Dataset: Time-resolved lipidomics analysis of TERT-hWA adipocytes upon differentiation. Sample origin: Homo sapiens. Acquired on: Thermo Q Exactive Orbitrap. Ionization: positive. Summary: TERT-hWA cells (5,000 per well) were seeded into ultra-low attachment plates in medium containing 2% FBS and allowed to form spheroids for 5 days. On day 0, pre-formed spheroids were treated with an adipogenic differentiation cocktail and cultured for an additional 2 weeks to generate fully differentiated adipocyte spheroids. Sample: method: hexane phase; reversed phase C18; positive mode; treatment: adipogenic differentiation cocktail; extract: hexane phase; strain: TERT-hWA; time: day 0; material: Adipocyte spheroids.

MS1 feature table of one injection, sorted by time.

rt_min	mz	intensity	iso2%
34.13	276.233	1.0e4	-
34.13	455.803	9.6e3	-
34.22	364.862	1.1e4	-
34.22	698.733	1.0e4	-
34.22	265.144	1.0e4	-
34.22	390.286	9.4e3	-
34.22	418.245	8.2e3	-
34.26	388.270	1.4e4	-
34.31	270.207	1.0e4	-
34.31	311.185	9.1e3	-
34.35	388.234	1.0e4	-
34.35	636.703	1.0e4	-
34.35	453.861	9.7e3	-
34.40	257.100	1.2e4	-
34.40	328.285	1.0e4	-
34.40	258.908	1.0e4	-
34.40	504.746	9.9e3	-
34.40	280.175	9.9e3	-
34.40	570.771	8.6e3	-
34.44	356.244	1.1e4	-
34.44	433.820	1.0e4	-
34.44	299.259	9.1e3	-
34.49	267.232	9.0e3	-
34.58	304.300	1.0e4	-
34.58	301.294	1.0e4	-
34.58	313.236	8.8e3	-
34.63	574.731	9.8e3	-
34.67	638.758	8.3e3	-
